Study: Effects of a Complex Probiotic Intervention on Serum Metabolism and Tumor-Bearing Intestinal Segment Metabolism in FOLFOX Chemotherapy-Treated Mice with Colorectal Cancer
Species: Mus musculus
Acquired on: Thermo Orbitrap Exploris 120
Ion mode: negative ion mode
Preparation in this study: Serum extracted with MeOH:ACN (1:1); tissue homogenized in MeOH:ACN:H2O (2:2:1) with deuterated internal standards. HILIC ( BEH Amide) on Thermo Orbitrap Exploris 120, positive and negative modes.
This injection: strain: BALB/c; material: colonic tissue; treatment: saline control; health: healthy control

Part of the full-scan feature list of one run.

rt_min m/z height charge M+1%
3.92 565.120 1.9e5 - -
3.92 254.006 1.9e5 - -
3.92 315.022 1.9e5 - -
3.92 367.055 1.7e5 - -
3.92 380.970 1.7e5 - -
3.92 279.034 1.6e5 - -
3.92 214.995 1.6e5 - -
3.92 526.029 1.5e5 - -
3.92 659.018 1.4e5 - -
3.92 362.047 1.4e5 - -
3.92 665.032 1.3e5 - -
3.92 515.139 1.3e5 - -
3.93 226.995 1.3e6 1 7
3.93 315.011 1.0e6 - -
3.93 252.986 9.3e5 - -
3.93 219.061 6.2e5 - -
3.93 202.035 5.1e5 - -
3.93 323.027 4.8e5 - -
3.93 196.985 4.4e5 - -
3.93 213.016 4.4e5 - -
3.93 305.044 4.1e5 - -
3.93 485.056 3.5e5 - -
3.93 612.121 3.5e5 - -
3.93 285.001 3.2e5 - -
3.93 507.038 2.7e5 - -
3.93 328.006 2.4e5 - -
3.93 394.055 1.8e5 - -
3.93 357.962 1.8e5 - -
3.93 516.050 1.6e5 - -
3.93 582.072 1.4e5 - -
3.93 634.103 1.4e5 - -
3.94 353.076 1.7e6 1 12
3.94 298.980 1.7e6 1 9
3.94 226.011 1.6e6 1 6
3.94 244.022 1.2e6 - -
3.94 658.090 8.9e5 - -
3.94 680.072 8.6e5 - -
3.94 330.022 5.4e5 - -
3.94 702.054 5.3e5 - -
3.94 320.055 4.8e5 - -
3.94 437.000 4.6e5 1 25
3.94 247.994 4.6e5 - -
3.94 260.088 4.5e5 - -
3.94 580.131 4.4e5 - -
3.94 347.037 3.7e5 - -
3.94 503.030 3.0e5 - -
3.94 307.114 2.9e5 - -
3.94 375.058 2.1e5 - -
3.94 602.113 2.0e5 - -
3.94 343.993 1.9e5 - -
3.94 256.022 1.6e5 - -
3.94 579.099 1.3e5 - -
3.94 626.064 1.3e5 - -
3.97 146.965 1.3e6 - -
3.97 331.042 1.2e6 - -
3.97 254.014 1.1e6 - -
3.97 203.067 7.2e5 - -
3.97 235.953 5.6e5 - -
3.97 343.068 4.8e5 - -
3.98 385.029 6.2e5 - -
3.98 312.012 2.3e5 - -
3.98 130.014 1.4e5 - -
3.99 316.043 1.8e6 - -
3.99 367.019 1.3e6 - -
3.99 537.095 9.8e5 1 24
3.99 314.964 8.0e5 - -
3.99 377.986 7.5e5 - -
3.99 334.993 5.1e5 - -
3.99 297.996 4.4e5 - -
3.99 399.967 3.2e5 - -
3.99 332.036 2.4e5 - -
3.99 180.990 2.2e5 - -
3.99 415.942 1.6e5 - -
4.00 356.004 9.5e5 1 10
4.00 419.053 4.8e5 - -
4.00 404.043 3.3e5 - -
4.00 475.954 3.2e5 - -
4.00 251.979 2.2e5 - -
4.00 497.936 2.1e5 - -
4.00 354.062 1.4e5 - -
4.00 636.065 1.4e5 - -
4.01 563.122 1.3e6 1 25
4.01 456.806 1.1e6 - -
4.01 232.882 1.1e6 - -
4.01 352.831 1.0e6 - -
4.01 472.780 9.0e5 - -
4.01 661.089 6.0e5 - -
4.01 288.986 6.0e5 - -
4.01 238.890 5.8e5 - -
4.01 218.904 5.5e5 - -
4.01 354.973 5.0e5 - -
4.01 358.838 4.0e5 - -
4.01 97.959 3.9e5 - -
4.01 178.963 3.8e5 - -
4.01 118.942 3.6e5 - -
4.01 98.964 3.6e5 - -
4.01 260.872 3.3e5 - -
4.01 268.973 3.3e5 - -
4.01 338.852 3.2e5 - -
4.01 324.962 3.1e5 - -
